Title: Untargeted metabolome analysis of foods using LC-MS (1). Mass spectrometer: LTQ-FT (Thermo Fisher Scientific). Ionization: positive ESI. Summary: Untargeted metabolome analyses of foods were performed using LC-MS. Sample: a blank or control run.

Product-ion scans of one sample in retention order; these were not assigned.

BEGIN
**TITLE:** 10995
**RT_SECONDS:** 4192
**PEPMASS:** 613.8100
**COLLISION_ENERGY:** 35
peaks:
596.338 / 999, 590.940 / 442,
583.887 / 455, 572.978 / 423,
542.426 / 454, 532.119 / 400,
525.332 / 99, 517.252 / 179,
399.345 / 167, 374.224 / 129
END

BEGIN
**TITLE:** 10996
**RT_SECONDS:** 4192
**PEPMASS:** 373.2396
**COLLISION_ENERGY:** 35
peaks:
356.261 / 263, 355.128 / 999,
345.301 / 90, 343.001 / 146,
338.326 / 475, 337.104 / 120,
331.936 / 124, 327.060 / 251,
324.379 / 214, 309.348 / 221,
301.327 / 119, 289.093 / 147,
279.155 / 274, 249.098 / 125,
240.735 / 402, 228.955 / 123,
187.060 / 169, 183.076 / 96,
174.915 / 95, 172.970 / 224,
129.158 / 136, 121.044 / 113
END

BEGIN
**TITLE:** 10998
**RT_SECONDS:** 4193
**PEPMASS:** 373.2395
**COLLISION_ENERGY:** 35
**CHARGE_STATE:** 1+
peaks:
355.172 / 999, 342.737 / 161,
337.129 / 62, 327.308 / 98,
281.351 / 90, 279.144 / 161,
253.050 / 56, 243.018 / 46,
185.164 / 42, 181.036 / 46,
173.055 / 131
END

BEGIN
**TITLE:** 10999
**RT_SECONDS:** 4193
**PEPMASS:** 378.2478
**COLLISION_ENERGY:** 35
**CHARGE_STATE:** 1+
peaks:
361.300 / 126, 360.316 / 999,
350.118 / 187, 342.820 / 835,
327.137 / 198, 319.153 / 305,
306.221 / 234, 288.718 / 516,
273.058 / 487, 257.228 / 187,
249.214 / 107, 216.859 / 236,
175.091 / 208, 159.051 / 194,
150.865 / 365, 147.012 / 99,
126.883 / 262, 112.984 / 276
END

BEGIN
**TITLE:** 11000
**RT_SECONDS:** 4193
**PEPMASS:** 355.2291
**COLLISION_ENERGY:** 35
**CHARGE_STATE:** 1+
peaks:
337.303 / 999, 253.171 / 59
END

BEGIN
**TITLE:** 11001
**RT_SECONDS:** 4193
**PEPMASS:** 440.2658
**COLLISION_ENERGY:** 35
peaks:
422.182 / 999, 404.848 / 328,
376.032 / 354, 321.379 / 434,
237.299 / 814
END

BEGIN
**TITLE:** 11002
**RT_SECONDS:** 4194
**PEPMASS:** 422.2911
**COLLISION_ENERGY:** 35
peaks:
405.159 / 84, 404.333 / 337,
399.769 / 92, 391.024 / 112,
387.284 / 121, 386.426 / 288,
373.261 / 170, 369.155 / 95,
355.250 / 147, 352.997 / 140,
337.333 / 999, 297.231 / 152,
285.246 / 274, 279.171 / 248,
277.117 / 104, 271.298 / 234,
263.165 / 145, 257.244 / 216,
247.243 / 99, 213.203 / 165,
171.022 / 198, 133.099 / 131
END

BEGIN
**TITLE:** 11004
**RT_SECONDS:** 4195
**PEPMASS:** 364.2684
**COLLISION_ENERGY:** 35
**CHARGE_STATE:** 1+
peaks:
347.371 / 202, 346.207 / 999,
333.288 / 91, 329.076 / 369,
314.993 / 285, 313.944 / 72,
295.348 / 111, 277.249 / 64,
274.295 / 69, 253.269 / 145,
239.199 / 104, 211.024 / 48,
197.189 / 181, 187.099 / 119,
173.160 / 119, 170.815 / 61,
161.091 / 97, 158.902 / 111,
149.117 / 61, 141.158 / 58,
131.136 / 174, 125.048 / 47
END

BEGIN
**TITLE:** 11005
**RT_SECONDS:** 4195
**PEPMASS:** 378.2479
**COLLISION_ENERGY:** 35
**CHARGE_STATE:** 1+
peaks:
361.392 / 74, 346.688 / 48,
342.787 / 999, 341.254 / 223,
336.106 / 59, 316.686 / 146,
310.264 / 65, 291.235 / 154,
275.319 / 182, 271.017 / 521,
263.062 / 100, 235.005 / 72,
221.142 / 226, 199.221 / 337,
197.044 / 244, 180.980 / 65,
165.053 / 233, 164.153 / 95,
160.936 / 233, 146.870 / 87,
137.047 / 469, 127.054 / 176
END

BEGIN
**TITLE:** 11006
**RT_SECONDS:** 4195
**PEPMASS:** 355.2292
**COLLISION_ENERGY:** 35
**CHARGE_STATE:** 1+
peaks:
337.339 / 999, 336.725 / 204,
327.053 / 50, 319.262 / 60,
313.982 / 280, 313.240 / 64
END

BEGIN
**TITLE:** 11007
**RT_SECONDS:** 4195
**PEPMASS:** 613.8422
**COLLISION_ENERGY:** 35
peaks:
317.734 / 999
END

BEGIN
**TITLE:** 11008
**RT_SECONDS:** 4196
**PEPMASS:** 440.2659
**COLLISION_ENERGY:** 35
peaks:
423.794 / 281, 422.303 / 999,
417.304 / 202, 405.148 / 224,
404.110 / 376, 399.115 / 176,
394.023 / 147, 387.367 / 60,
380.175 / 252, 365.867 / 366,
358.671 / 378, 351.284 / 108,
213.078 / 137, 151.009 / 410
END

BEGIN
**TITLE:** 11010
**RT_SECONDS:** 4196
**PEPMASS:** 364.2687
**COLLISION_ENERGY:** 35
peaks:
347.077 / 609, 346.225 / 675,
328.693 / 582, 322.900 / 394,
314.839 / 324, 308.154 / 229,
300.830 / 192, 295.343 / 601,
241.917 / 192, 239.169 / 399,
207.003 / 155, 152.102 / 212,
127.061 / 230, 125.015 / 303,
122.975 / 999, 109.111 / 699
END

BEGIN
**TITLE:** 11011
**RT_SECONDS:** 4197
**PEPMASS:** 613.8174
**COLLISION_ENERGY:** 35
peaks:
577.492 / 658, 439.083 / 776,
426.964 / 999, 347.133 / 809,
265.084 / 591
END

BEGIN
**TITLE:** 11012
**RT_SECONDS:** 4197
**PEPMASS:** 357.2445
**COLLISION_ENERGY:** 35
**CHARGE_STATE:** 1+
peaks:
340.282 / 186, 339.317 / 999,
308.322 / 44, 303.934 / 66,
263.231 / 117, 241.278 / 50,
239.209 / 55, 213.024 / 49,
197.088 / 47, 171.193 / 135,
159.070 / 50, 132.966 / 65
END

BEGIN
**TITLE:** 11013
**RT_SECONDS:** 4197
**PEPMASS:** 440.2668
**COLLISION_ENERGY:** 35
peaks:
425.046 / 731, 422.223 / 999,
407.318 / 580, 396.309 / 678,
393.860 / 620, 382.042 / 596,
373.762 / 256, 355.297 / 364,
345.424 / 948, 270.324 / 486,
249.195 / 595, 186.971 / 561,
146.858 / 158, 134.836 / 293
END

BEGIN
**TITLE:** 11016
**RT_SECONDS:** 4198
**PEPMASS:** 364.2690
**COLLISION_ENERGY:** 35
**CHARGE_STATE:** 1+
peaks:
346.668 / 465, 328.658 / 404,
287.209 / 999, 257.190 / 198,
223.014 / 189, 209.179 / 121,
208.117 / 188, 204.917 / 310,
200.916 / 371
END

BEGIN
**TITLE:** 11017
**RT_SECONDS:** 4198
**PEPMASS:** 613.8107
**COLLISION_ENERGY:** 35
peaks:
596.443 / 302, 530.034 / 588,
513.532 / 484, 465.202 / 186,
423.402 / 286, 397.170 / 226,
373.169 / 546, 311.673 / 410,
278.692 / 186, 267.092 / 347,
244.971 / 999, 191.921 / 447
END

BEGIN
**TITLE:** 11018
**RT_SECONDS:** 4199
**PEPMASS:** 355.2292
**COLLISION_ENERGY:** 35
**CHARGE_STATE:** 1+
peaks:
339.391 / 999, 338.735 / 336,
326.300 / 47, 321.379 / 205,
295.080 / 54, 197.213 / 119
END

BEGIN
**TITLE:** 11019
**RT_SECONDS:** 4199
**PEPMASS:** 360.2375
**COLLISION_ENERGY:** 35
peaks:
342.983 / 315, 342.332 / 999,
329.232 / 298, 325.142 / 481,
311.334 / 200, 297.195 / 99,
293.307 / 307, 279.690 / 165,
275.300 / 301, 265.211 / 294,
255.203 / 203, 253.135 / 140,
252.082 / 117, 249.122 / 535,
241.081 / 140, 239.187 / 135,
220.825 / 253, 211.209 / 141,
196.970 / 96, 193.119 / 224,
149.015 / 133, 147.032 / 136
END

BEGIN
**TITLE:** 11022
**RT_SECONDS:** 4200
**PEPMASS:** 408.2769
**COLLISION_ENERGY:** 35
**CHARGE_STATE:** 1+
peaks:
390.102 / 370, 377.323 / 999,
341.392 / 160, 265.120 / 330
END

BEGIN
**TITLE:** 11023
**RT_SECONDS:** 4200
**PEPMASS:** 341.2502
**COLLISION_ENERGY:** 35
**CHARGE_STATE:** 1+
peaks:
323.323 / 999, 247.303 / 96,
221.018 / 42
END

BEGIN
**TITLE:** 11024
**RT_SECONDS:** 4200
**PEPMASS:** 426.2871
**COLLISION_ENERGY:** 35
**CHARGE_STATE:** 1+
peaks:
409.195 / 404, 408.222 / 999,
394.165 / 256, 390.352 / 83,
389.747 / 164, 385.023 / 54,
384.350 / 55, 382.168 / 59,
366.709 / 178, 357.208 / 54,
177.127 / 236
END

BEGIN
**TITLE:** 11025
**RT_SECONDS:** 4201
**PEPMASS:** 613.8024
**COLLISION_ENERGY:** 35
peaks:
583.622 / 999, 582.811 / 209,
538.384 / 285, 358.008 / 122,
305.312 / 288, 237.223 / 140
END

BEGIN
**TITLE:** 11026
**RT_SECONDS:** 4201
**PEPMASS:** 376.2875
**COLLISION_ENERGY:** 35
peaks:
331.244 / 478, 294.131 / 513,
273.299 / 999, 125.128 / 406
END

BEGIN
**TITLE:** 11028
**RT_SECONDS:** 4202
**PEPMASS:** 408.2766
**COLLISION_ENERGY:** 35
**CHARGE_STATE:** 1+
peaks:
398.959 / 422, 391.407 / 205,
372.865 / 258, 358.257 / 461,
345.192 / 913, 341.080 / 425,
287.011 / 999, 269.278 / 305,
229.176 / 258, 200.988 / 428
END

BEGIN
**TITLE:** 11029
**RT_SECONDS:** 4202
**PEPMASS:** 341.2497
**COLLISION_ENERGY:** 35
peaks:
323.308 / 999, 283.122 / 58,
281.295 / 48, 247.173 / 82,
146.948 / 59
END

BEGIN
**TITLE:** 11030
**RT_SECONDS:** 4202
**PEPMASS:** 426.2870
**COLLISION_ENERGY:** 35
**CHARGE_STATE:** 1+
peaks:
409.444 / 861, 408.097 / 999,
407.161 / 540, 391.275 / 610,
378.792 / 239, 377.132 / 130,
372.405 / 185, 367.280 / 332,
366.218 / 40, 353.416 / 149,
352.362 / 223, 339.159 / 78,
337.993 / 252, 330.151 / 56,
326.247 / 73, 316.194 / 120,
296.314 / 44, 281.046 / 125,
277.334 / 69, 200.169 / 193,
131.140 / 112
END

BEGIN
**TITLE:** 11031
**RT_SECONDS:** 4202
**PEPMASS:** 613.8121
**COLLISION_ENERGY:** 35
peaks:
596.154 / 531, 469.395 / 999,
342.811 / 291, 297.242 / 556,
237.031 / 581
END

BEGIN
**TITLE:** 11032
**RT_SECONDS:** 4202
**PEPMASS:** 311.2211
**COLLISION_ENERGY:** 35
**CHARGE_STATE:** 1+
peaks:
294.059 / 93, 293.179 / 999,
251.189 / 73, 246.263 / 155,
211.200 / 56, 127.150 / 54,
113.002 / 41
END

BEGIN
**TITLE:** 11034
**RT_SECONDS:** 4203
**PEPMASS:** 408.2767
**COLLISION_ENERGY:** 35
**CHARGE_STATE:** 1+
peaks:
391.170 / 796, 390.353 / 999,
381.037 / 112, 377.099 / 254,
372.799 / 533, 367.132 / 354,
363.029 / 198, 354.375 / 87,
350.323 / 376, 348.184 / 280,
323.021 / 137, 311.259 / 317,
309.334 / 72, 287.248 / 177,
282.760 / 67, 257.015 / 108,
199.059 / 119, 174.932 / 107,
168.898 / 135, 155.038 / 93,
151.029 / 107, 135.005 / 157
END

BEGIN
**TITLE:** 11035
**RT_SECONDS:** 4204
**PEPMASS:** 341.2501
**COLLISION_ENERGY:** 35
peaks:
323.229 / 999, 313.223 / 42,
135.094 / 66
END

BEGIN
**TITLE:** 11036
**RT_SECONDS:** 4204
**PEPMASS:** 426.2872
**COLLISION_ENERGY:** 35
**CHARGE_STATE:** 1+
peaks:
409.306 / 236, 408.601 / 999,
391.115 / 684, 384.682 / 211,
380.543 / 801, 350.488 / 488,
139.406 / 230
END

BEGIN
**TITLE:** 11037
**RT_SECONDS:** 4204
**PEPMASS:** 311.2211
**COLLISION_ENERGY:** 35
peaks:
293.313 / 999, 291.731 / 108,
275.177 / 124, 253.106 / 91,
225.210 / 63, 221.256 / 45,
167.199 / 48
END

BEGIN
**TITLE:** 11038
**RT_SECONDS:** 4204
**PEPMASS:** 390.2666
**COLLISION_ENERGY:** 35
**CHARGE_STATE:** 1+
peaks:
372.793 / 446, 358.947 / 221,
355.137 / 999, 346.369 / 55,
341.221 / 998, 336.192 / 47,
305.140 / 73, 147.192 / 56,
142.979 / 41
END

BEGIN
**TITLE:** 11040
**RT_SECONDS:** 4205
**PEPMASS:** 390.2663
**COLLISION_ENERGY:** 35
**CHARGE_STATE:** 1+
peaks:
359.339 / 80, 355.173 / 543,
341.250 / 999, 313.221 / 66,
249.283 / 44
END

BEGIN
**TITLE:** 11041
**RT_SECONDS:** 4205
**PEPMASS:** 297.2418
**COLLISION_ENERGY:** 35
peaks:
279.256 / 999, 243.113 / 42
END

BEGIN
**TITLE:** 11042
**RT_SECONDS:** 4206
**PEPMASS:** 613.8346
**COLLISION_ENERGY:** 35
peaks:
596.311 / 651, 595.399 / 999,
582.410 / 240, 581.365 / 641,
570.793 / 394, 568.518 / 133,
525.234 / 939, 459.255 / 403,
456.971 / 339, 454.971 / 334,
451.354 / 274, 413.351 / 491,
317.284 / 192, 253.119 / 225
END

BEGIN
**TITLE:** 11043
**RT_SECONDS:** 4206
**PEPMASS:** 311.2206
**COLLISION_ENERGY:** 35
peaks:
293.204 / 999, 275.270 / 112,
253.231 / 118, 241.194 / 71,
237.192 / 67, 168.877 / 64
END

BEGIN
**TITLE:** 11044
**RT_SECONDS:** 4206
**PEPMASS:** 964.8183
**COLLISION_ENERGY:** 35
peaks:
941.471 / 181, 927.887 / 191,
921.268 / 999, 848.518 / 268,
829.763 / 418, 750.754 / 134,
582.012 / 116, 441.184 / 323
END

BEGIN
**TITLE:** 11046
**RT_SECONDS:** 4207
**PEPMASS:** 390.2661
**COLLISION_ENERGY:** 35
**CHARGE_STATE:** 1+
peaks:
373.231 / 89, 372.161 / 121,
355.260 / 445, 345.190 / 151,
341.332 / 999, 323.388 / 98,
317.877 / 46, 313.088 / 89,
188.952 / 73
END

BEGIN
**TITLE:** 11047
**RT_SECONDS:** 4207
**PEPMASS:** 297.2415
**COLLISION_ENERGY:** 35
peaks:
279.171 / 999, 261.207 / 192,
256.180 / 56, 243.301 / 88,
239.231 / 53, 225.280 / 48,
169.156 / 107, 157.059 / 41,
155.101 / 51, 138.859 / 49,
95.054 / 54
END

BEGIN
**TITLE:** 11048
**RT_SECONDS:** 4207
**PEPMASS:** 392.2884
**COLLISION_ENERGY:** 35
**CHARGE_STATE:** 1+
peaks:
374.762 / 492, 364.302 / 334,
361.239 / 171, 356.970 / 443,
351.035 / 448, 343.121 / 355,
334.192 / 102, 329.085 / 770,
306.301 / 104, 297.087 / 107,
279.816 / 201, 279.011 / 80,
278.033 / 402, 259.149 / 139,
224.745 / 106, 220.774 / 139,
211.067 / 159, 168.035 / 178,
167.190 / 310, 156.972 / 118,
150.021 / 473, 148.920 / 999
END

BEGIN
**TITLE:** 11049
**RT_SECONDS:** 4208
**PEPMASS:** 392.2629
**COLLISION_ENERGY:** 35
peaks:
375.095 / 575, 374.164 / 999,
351.677 / 819, 280.077 / 373,
205.028 / 255, 185.015 / 390,
149.096 / 239, 113.064 / 629
END

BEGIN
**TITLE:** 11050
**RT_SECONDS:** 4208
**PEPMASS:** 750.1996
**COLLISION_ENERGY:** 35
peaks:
725.475 / 925, 648.173 / 161,
633.414 / 999, 629.093 / 357,
330.069 / 308
END

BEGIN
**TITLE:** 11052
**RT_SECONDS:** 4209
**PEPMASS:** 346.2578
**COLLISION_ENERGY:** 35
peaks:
328.790 / 158, 315.098 / 999,
310.228 / 193, 304.755 / 555,
297.179 / 382, 262.307 / 508,
235.242 / 296, 169.213 / 749,
140.839 / 158, 127.045 / 843
END

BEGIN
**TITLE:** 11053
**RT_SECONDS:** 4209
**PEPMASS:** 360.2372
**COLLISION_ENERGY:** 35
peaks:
343.239 / 176, 342.364 / 999,
329.250 / 260, 324.903 / 578,
317.766 / 86, 316.681 / 77,
315.313 / 216, 311.348 / 105,
296.751 / 126, 293.288 / 70,
292.131 / 101, 289.349 / 71,
273.969 / 64, 267.228 / 93,
260.298 / 108, 249.066 / 302,
240.128 / 89, 209.199 / 151,
201.126 / 98, 199.207 / 169,
189.016 / 126, 174.877 / 73
END

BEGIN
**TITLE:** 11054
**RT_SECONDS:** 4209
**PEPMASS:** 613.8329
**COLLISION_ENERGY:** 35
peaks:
601.607 / 110, 596.498 / 999,
595.809 / 973, 575.158 / 166,
566.723 / 88, 558.298 / 229,
436.925 / 307, 427.164 / 182,
347.319 / 237, 269.236 / 104
END

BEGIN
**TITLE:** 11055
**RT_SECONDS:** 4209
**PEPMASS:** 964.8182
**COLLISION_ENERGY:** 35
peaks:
853.506 / 999, 830.813 / 395,
544.677 / 265
END

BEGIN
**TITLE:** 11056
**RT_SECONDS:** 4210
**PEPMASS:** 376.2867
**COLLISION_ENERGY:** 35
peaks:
358.694 / 999, 344.890 / 55,
342.170 / 140, 341.198 / 910,
335.023 / 55, 327.267 / 209,
322.369 / 98, 313.352 / 220,
277.213 / 349, 247.847 / 92,
245.138 / 60, 241.200 / 146,
225.193 / 162, 201.112 / 191,
199.104 / 173, 190.856 / 232,
125.116 / 108
END

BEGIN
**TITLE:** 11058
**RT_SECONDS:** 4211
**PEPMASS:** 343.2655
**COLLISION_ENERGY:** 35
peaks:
325.380 / 999, 307.090 / 59,
210.884 / 44
END

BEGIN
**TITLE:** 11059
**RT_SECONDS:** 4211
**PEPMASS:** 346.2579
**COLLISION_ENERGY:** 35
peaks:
328.379 / 999, 327.778 / 680,
311.140 / 125, 297.114 / 265,
293.091 / 812, 275.272 / 242,
254.990 / 136, 253.092 / 121,
214.911 / 173, 209.177 / 472,
200.824 / 196, 187.134 / 336,
171.058 / 310, 132.943 / 143,
123.002 / 248
END

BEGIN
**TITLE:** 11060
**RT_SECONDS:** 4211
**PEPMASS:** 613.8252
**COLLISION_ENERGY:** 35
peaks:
604.570 / 999, 595.653 / 602,
568.593 / 569, 553.581 / 398,
520.707 / 494, 516.191 / 371,
455.118 / 490, 310.149 / 560,
307.263 / 307, 253.292 / 590
END

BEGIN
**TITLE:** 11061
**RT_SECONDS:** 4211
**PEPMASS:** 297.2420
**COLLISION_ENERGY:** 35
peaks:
279.142 / 999, 261.195 / 46,
243.233 / 82, 188.912 / 40,
168.883 / 42, 140.922 / 81
END

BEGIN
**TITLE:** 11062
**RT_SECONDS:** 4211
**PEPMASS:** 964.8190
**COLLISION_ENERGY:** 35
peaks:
398.470 / 999
END

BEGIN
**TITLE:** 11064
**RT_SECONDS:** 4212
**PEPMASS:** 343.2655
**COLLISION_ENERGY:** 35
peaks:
325.309 / 999
END

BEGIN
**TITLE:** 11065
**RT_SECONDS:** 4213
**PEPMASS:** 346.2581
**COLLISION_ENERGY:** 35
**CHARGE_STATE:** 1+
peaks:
329.305 / 465, 311.048 / 244,
305.075 / 314, 299.878 / 151,
293.325 / 999, 286.285 / 119,
283.308 / 195, 276.229 / 249,
275.301 / 351, 257.311 / 276,
241.151 / 848, 239.211 / 641,
210.756 / 226, 201.109 / 191,
183.005 / 109, 165.025 / 374,
141.030 / 205, 127.006 / 374,
109.076 / 248
END

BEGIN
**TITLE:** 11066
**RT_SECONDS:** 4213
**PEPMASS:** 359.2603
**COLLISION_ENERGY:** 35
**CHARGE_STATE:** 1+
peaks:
341.342 / 999, 323.218 / 48,
310.139 / 52, 295.292 / 71,
251.134 / 86
END

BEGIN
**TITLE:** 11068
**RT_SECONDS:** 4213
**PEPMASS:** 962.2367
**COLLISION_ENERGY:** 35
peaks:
960.630 / 928, 831.966 / 999,
656.080 / 615
END

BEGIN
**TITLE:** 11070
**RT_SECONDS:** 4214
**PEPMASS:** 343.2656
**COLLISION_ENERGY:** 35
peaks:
325.253 / 999, 307.188 / 41
END
